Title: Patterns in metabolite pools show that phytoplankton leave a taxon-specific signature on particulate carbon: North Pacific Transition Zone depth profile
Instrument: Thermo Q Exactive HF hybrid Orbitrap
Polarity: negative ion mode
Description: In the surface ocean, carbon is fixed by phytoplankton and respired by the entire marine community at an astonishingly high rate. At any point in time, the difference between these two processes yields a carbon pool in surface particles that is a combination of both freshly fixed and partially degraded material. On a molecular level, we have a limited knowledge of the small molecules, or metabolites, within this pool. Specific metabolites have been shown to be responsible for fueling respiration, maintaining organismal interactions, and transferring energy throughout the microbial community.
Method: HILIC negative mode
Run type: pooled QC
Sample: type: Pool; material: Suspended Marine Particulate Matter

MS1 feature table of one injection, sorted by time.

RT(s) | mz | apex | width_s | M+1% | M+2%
1156 | 94.956 | 8.8e4 | 7 | - | -
1157 | 61.010 | 2.1e5 | 7 | - | -
1157 | 74.024 | 1.3e5 | 16 | - | -
1157 | 118.903 | 9.3e4 | 25 | - | -
1158 | 104.985 | 1.0e5 | 12 | - | -
1160 | 117.040 | 1.2e5 | 35 | - | -
1160 | 112.998 | 9.5e4 | 8 | - | -
1160 | 103.989 | 9.5e4 | 9 | - | -
1161 | 61.027 | 3.7e5 | 8 | - | -
1161 | 60.979 | 2.1e5 | 22 | - | -
1161 | 61.005 | 1.8e5 | 12 | - | -
1162 | 61.009 | 2.3e5 | 21 | - | -
1163 | 65.997 | 1.9e5 | 10 | - | -
1163 | 108.019 | 1.6e5 | 10 | - | -
1164 | 158.925 | 1.2e5 | 7 | - | -
1165 | 238.892 | 3.4e5 | 12 | - | -
1165 | 158.008 | 1.3e5 | 54 | - | -
1165 | 111.019 | 9.0e4 | 5 | - | -
1168 | 61.009 | 1.6e5 | 23 | - | -
1168 | 116.024 | 1.3e5 | 9 | - | -
1169 | 131.035 | 4.0e5 | 7 | - | -
1169 | 120.056 | 3.3e5 | 15 | - | -
1169 | 123.055 | 3.1e5 | 4 | - | -
1169 | 144.056 | 1.2e5 | 7 | - | -
1170 | 227.508 | 2.1e5 | 17 | - | -
1170 | 107.933 | 1.5e5 | 39 | - | -
1171 | 125.899 | 2.7e5 | 11 | - | -
1173 | 60.957 | 3.6e5 | 24 | - | -
1173 | 227.507 | 2.1e5 | 16 | - | -
1173 | 100.039 | 1.1e5 | 16 | - | -
1175 | 149.046 | 1.2e5 | 9 | - | -
1175 | 134.960 | 1.0e5 | 11 | - | -
1176 | 61.009 | 2.1e5 | 27 | - | -
1177 | 136.939 | 3.2e5 | 5 | - | -
1177 | 98.955 | 2.0e5 | 6 | - | -
1177 | 104.985 | 1.2e5 | 18 | - | -
1179 | 60.974 | 1.9e5 | 24 | - | -
1180 | 117.040 | 9.3e4 | 9 | - | -
1181 | 184.007 | 1.2e5 | 9 | - | -
1182 | 138.066 | 1.8e5 | 16 | - | -
1182 | 177.078 | 1.2e5 | 10 | - | -
1183 | 112.985 | 1.2e5 | 16 | - | -
1184 | 61.005 | 1.4e5 | 16 | - | -
1185 | 61.004 | 2.5e5 | 23 | - | -
1185 | 137.035 | 1.7e5 | 17 | - | -
1187 | 117.018 | 1.1e5 | 26 | - | -
1187 | 216.831 | 8.3e4 | 10 | - | -
1189 | 61.027 | 3.4e5 | 37 | - | -
1189 | 65.997 | 2.7e5 | 9 | - | -
1189 | 212.835 | 2.0e5 | 50 | - | -
1189 | 66.009 | 1.8e5 | 7 | - | -
1189 | 187.062 | 1.2e5 | 7 | - | -
1189 | 116.906 | 1.2e5 | 33 | - | -
1190 | 114.019 | 1.3e5 | 39 | - | -
1190 | 158.008 | 1.1e5 | 8 | - | -
1190 | 143.071 | 1.1e5 | 9 | - | -
1190 | 311.898 | 1.1e5 | 7 | - | -
1191 | 227.508 | 2.2e5 | 16 | - | -
1191 | 162.067 | 1.6e5 | 28 | - | -
1194 | 60.979 | 1.7e5 | 39 | - | -
1195 | 131.035 | 2.6e5 | 10 | - | -
1195 | 144.056 | 9.9e4 | 8 | - | -
1196 | 125.035 | 1.6e5 | 13 | - | -
1196 | 152.046 | 1.2e5 | 7 | - | -
1196 | 100.039 | 9.8e4 | 14 | - | -
1197 | 117.018 | 1.0e5 | 7 | - | -
1198 | 61.008 | 1.4e5 | 9 | - | -
1198 | 76.003 | 1.3e5 | 7 | - | -
1198 | 226.054 | 1.2e5 | 44 | - | -
1198 | 166.062 | 1.0e5 | 10 | - | -
1198 | 205.832 | 8.9e4 | 6 | - | -
1199 | 138.019 | 7.7e4 | 9 | - | -
1200 | 92.024 | 4.9e5 | 13 | - | -
1200 | 122.035 | 3.9e5 | 11 | - | -
1200 | 66.009 | 3.6e5 | 8 | - | -
1200 | 159.067 | 2.9e5 | 6 | - | -
1200 | 111.055 | 2.8e5 | 6 | - | -
1200 | 130.040 | 2.7e5 | 6 | - | -
1200 | 93.008 | 1.8e5 | 26 | - | -
1200 | 88.003 | 1.8e5 | 16 | - | -
1200 | 161.046 | 1.7e5 | 7 | - | -
1200 | 149.046 | 1.7e5 | 19 | - | -
1200 | 187.062 | 1.2e5 | 6 | - | -
1201 | 134.035 | 3.3e5 | 11 | - | -
1201 | 65.997 | 2.8e5 | 7 | - | -
1201 | 189.078 | 1.8e5 | 13 | - | -
1201 | 138.066 | 1.4e5 | 8 | - | -
1202 | 60.974 | 1.6e5 | 20 | - | -
1202 | 61.027 | 3.3e5 | 18 | - | -
1202 | 107.043 | 2.1e5 | 8 | - | -
1202 | 121.040 | 2.0e5 | 33 | - | -
1203 | 192.972 | 2.5e5 | 69 | - | -
1204 | 311.898 | 1.2e5 | 7 | - | -
1204 | 216.830 | 1.0e5 | 8 | - | -
1204 | 112.985 | 1.0e5 | 9 | - | -
1205 | 61.005 | 1.2e5 | 5 | - | -
1205 | 87.019 | 1.1e5 | 8 | - | -
1208 | 227.505 | 2.1e5 | 12 | - | -
1210 | 172.976 | 9.7e4 | 12 | - | -
1213 | 129.091 | 1.2e5 | 18 | - | -
1215 | 104.985 | 1.0e5 | 5 | - | -
1216 | 60.974 | 2.3e5 | 6 | - | -
1219 | 94.029 | 1.0e5 | 12 | - | -
1220 | 61.027 | 3.5e5 | 13 | - | -
1222 | 171.139 | 1.3e5 | 25 | - | -
1222 | 111.055 | 2.0e5 | 9 | - | -
1222 | 74.024 | 1.9e5 | 17 | - | -
1222 | 138.066 | 1.8e5 | 8 | - | -
1222 | 69.008 | 1.6e5 | 11 | - | -
1223 | 61.008 | 1.9e5 | 36 | - | -
1223 | 114.019 | 1.8e5 | 24 | - | -
1223 | 76.987 | 1.5e5 | 6 | - | -
1223 | 160.051 | 9.4e4 | 7 | - | -
1223 | 137.035 | 9.1e4 | 16 | - | -
1224 | 162.067 | 1.7e5 | 37 | - | -
1225 | 65.013 | 4.7e5 | 9 | - | -
1225 | 177.078 | 1.3e5 | 15 | - | -
1227 | 121.040 | 2.7e5 | 8 | - | -
1227 | 61.008 | 2.1e5 | 53 | - | -
1227 | 186.078 | 1.7e5 | 31 | - | -
1229 | 60.974 | 2.1e5 | 26 | - | -
1229 | 61.010 | 1.8e5 | 10 | - | -
1230 | 60.975 | 1.6e5 | 5 | - | -
1231 | 227.508 | 1.5e5 | 24 | - | -
1232 | 149.046 | 1.8e5 | 10 | - | -
1232 | 72.992 | 1.0e5 | 7 | - | -
1233 | 133.040 | 1.4e5 | 6 | - | -
1233 | 189.078 | 1.2e5 | 6 | - | -
1233 | 190.975 | 4.7e5 | 229 | - | -
1233 | 61.027 | 3.3e5 | 24 | - | -
1233 | 216.831 | 9.4e4 | 5 | - | -
1235 | 158.008 | 1.4e5 | 23 | - | -
1236 | 125.899 | 3.1e5 | 16 | - | -
1238 | 94.029 | 9.0e4 | 6 | - | -
1241 | 112.985 | 9.4e4 | 16 | - | -
1243 | 129.091 | 1.3e5 | 28 | - | -
1244 | 120.056 | 3.1e5 | 12 | - | -
1244 | 82.040 | 2.9e5 | 7 | - | -
1244 | 172.063 | 1.5e5 | 5 | - | -
1244 | 143.071 | 8.1e4 | 9 | - | -
1245 | 163.062 | 4.6e5 | 7 | - | -
1245 | 65.997 | 4.1e5 | 14 | - | -
1245 | 107.024 | 4.0e5 | 6 | - | -
1245 | 95.024 | 3.8e5 | 5 | - | -
1245 | 134.035 | 3.8e5 | 12 | - | -
1245 | 125.035 | 3.6e5 | 4 | - | -
1245 | 98.024 | 3.4e5 | 5 | - | -
1245 | 108.019 | 3.2e5 | 11 | - | -
1245 | 130.040 | 3.1e5 | 10 | - | -
1245 | 124.051 | 3.1e5 | 12 | - | -
1245 | 97.040 | 3.0e5 | 5 | - | -
1245 | 138.066 | 2.8e5 | 10 | - | -
1245 | 96.008 | 2.3e5 | 9 | - | -
1245 | 157.051 | 2.2e5 | 7 | - | -
1245 | 175.062 | 2.2e5 | 17 | - | -
1245 | 147.067 | 2.1e5 | 11 | - | -
1245 | 137.035 | 2.1e5 | 22 | - | -
1245 | 152.046 | 2.1e5 | 16 | - | -
1245 | 111.019 | 2.0e5 | 17 | - | -
1245 | 186.078 | 1.8e5 | 7 | - | -
1245 | 140.046 | 1.8e5 | 7 | - | -
1245 | 72.992 | 1.6e5 | 18 | - | -
1245 | 187.062 | 1.6e5 | 10 | - | -
1245 | 173.046 | 1.6e5 | 10 | - | -
1245 | 202.073 | 1.6e5 | 8 | - | -
1245 | 177.078 | 1.4e5 | 6 | - | -
1245 | 164.046 | 1.3e5 | 23 | - | -
1245 | 110.043 | 1.1e5 | 8 | - | -
1246 | 61.027 | 3.0e5 | 24 | - | -
1246 | 171.067 | 3.0e5 | 15 | - | -
1246 | 189.078 | 2.0e5 | 16 | - | -
1246 | 116.025 | 1.2e5 | 8 | - | -
1248 | 226.054 | 1.4e5 | 16 | - | -
1248 | 133.040 | 1.1e5 | 9 | - | -
1250 | 60.974 | 1.9e5 | 6 | - | -
1251 | 131.036 | 4.1e5 | 14 | - | -
1251 | 99.019 | 3.2e5 | 12 | - | -
1251 | 61.009 | 2.0e5 | 44 | - | -
1252 | 227.503 | 2.4e5 | 76 | - | -
1254 | 134.960 | 8.0e4 | 6 | - | -
1255 | 129.091 | 1.2e5 | 9 | - | -
1255 | 138.019 | 8.8e4 | 13 | - | -
1257 | 127.896 | 1.6e5 | 48 | - | -
1258 | 191.975 | 2.3e5 | 104 | - | -
1258 | 61.998 | 2.1e5 | 11 | - | -
1260 | 88.003 | 1.1e5 | 16 | - | -
1261 | 60.974 | 1.9e5 | 14 | - | -
1262 | 119.024 | 1.1e5 | 14 | - | -
1263 | 227.508 | 1.9e5 | 12 | - | -
1263 | 92.959 | 1.2e5 | 5 | - | -
1263 | 100.039 | 9.8e4 | 12 | - | -
1264 | 226.054 | 1.1e5 | 11 | - | -
1264 | 198.078 | 9.2e4 | 6 | - | -
1264 | 61.027 | 3.0e5 | 17 | - | -
1264 | 111.019 | 1.0e5 | 12 | - | -
1264 | 139.050 | 9.9e4 | 7 | - | -
1265 | 60.980 | 1.6e5 | 10 | - | -
1265 | 112.985 | 1.1e5 | 18 | - | -
1267 | 61.003 | 4.7e5 | 12 | - | -
1267 | 118.903 | 1.5e5 | 35 | - | -
1267 | 160.051 | 1.5e5 | 17 | - | -
1267 | 162.067 | 1.4e5 | 28 | - | -
1267 | 137.035 | 1.3e5 | 24 | - | -
1267 | 187.062 | 1.1e5 | 7 | - | -
1267 | 214.833 | 1.1e5 | 4 | - | -
1267 | 150.959 | 8.7e4 | 11 | - | -
1269 | 74.024 | 1.9e5 | 47 | - | -
1269 | 206.952 | 1.8e5 | 85 | - | -
1269 | 283.265 | 1.8e5 | 29 | - | -
1270 | 103.989 | 1.3e5 | 21 | - | -
1271 | 61.027 | 3.1e5 | 7 | - | -
1271 | 189.078 | 1.7e5 | 20 | - | -
1271 | 186.078 | 1.4e5 | 27 | - | -
1271 | 72.992 | 1.2e5 | 6 | - | -
1271 | 161.046 | 1.1e5 | 6 | - | -
1271 | 164.046 | 9.1e4 | 13 | - | -
1272 | 249.977 | 1.8e5 | 62 | - | -
1273 | 116.906 | 1.5e5 | 44 | - | -
1274 | 149.046 | 1.4e5 | 8 | - | -
1274 | 133.040 | 9.3e4 | 9 | - | -
1275 | 122.035 | 3.4e5 | 14 | - | -
1275 | 107.933 | 1.7e5 | 54 | - | -
1275 | 173.046 | 1.6e5 | 8 | - | -
1275 | 184.007 | 1.1e5 | 10 | - | -
1276 | 104.985 | 1.5e5 | 21 | - | -
1278 | 115.076 | 4.0e5 | 103 | - | -
1279 | 125.899 | 3.3e5 | 49 | - | -
1279 | 202.073 | 8.1e4 | 6 | - | -
1280 | 226.054 | 1.2e5 | 15 | - | -
1280 | 61.005 | 1.2e5 | 11 | - | -
1281 | 60.978 | 1.9e5 | 11 | - | -
1281 | 129.055 | 1.5e5 | 30 | - | -
1281 | 100.039 | 1.1e5 | 19 | - | -
1283 | 187.062 | 1.6e5 | 10 | - | -
1283 | 172.062 | 9.7e4 | 10 | - | -
1285 | 61.027 | 3.5e5 | 16 | - | -
1285 | 60.974 | 2.0e5 | 35 | - | -
1285 | 117.018 | 9.8e4 | 12 | - | -
1286 | 214.833 | 1.8e5 | 27 | - | -
1288 | 310.898 | 1.2e5 | 6 | - | -
1290 | 148.961 | 4.9e5 | 218 | - | -
1290 | 172.976 | 1.3e5 | 26 | - | -
1290 | 312.398 | 9.0e4 | 6 | - | -
1291 | 162.067 | 1.3e5 | 10 | - | -
1291 | 184.007 | 1.2e5 | 6 | - | -
1292 | 103.988 | 9.9e4 | 8 | - | -
1293 | 60.978 | 1.9e5 | 7 | - | -
1293 | 133.040 | 9.6e4 | 7 | - | -
1294 | 255.233 | 1.9e5 | 53 | - | -
1295 | 61.009 | 2.5e5 | 26 | - | -
1295 | 177.078 | 1.2e5 | 7 | - | -
1297 | 125.899 | 3.2e5 | 19 | - | -
1297 | 140.965 | 2.0e5 | 24 | - | -
1297 | 171.139 | 9.7e4 | 6 | - | -
1298 | 61.027 | 3.4e5 | 24 | - | -
1300 | 60.974 | 2.2e5 | 13 | - | -
1300 | 227.507 | 2.1e5 | 29 | - | -
1301 | 88.003 | 1.3e5 | 21 | - | -
1302 | 122.035 | 4.5e5 | 5 | - | -
1302 | 113.035 | 1.3e5 | 22 | - | -
1305 | 92.959 | 1.6e5 | 37 | - | -
1305 | 107.933 | 1.4e5 | 15 | - | -
1305 | 112.998 | 1.1e5 | 12 | - | -
1306 | 166.062 | 1.2e5 | 11 | - | -
1306 | 205.073 | 1.0e5 | 8 | - | -
1307 | 61.005 | 1.6e5 | 5 | - | -
1307 | 202.073 | 1.6e5 | 16 | - | -
1307 | 89.013 | 9.1e4 | 8 | - | -
1309 | 60.957 | 3.3e5 | 20 | - | -
1310 | 214.081 | 7.9e4 | 11 | - | -
1311 | 96.008 | 1.5e5 | 26 | - | -
1312 | 60.957 | 3.4e5 | 21 | - | -
1312 | 117.040 | 1.3e5 | 17 | - | -
1312 | 212.835 | 8.6e4 | 5 | - | -
1313 | 255.233 | 1.7e5 | 16 | - | -
1313 | 117.018 | 1.3e5 | 5 | - | -
1314 | 213.073 | 7.7e4 | 7 | - | -
1315 | 104.985 | 1.2e5 | 29 | - | -
1317 | 61.018 | 4.4e5 | 5 | - | -
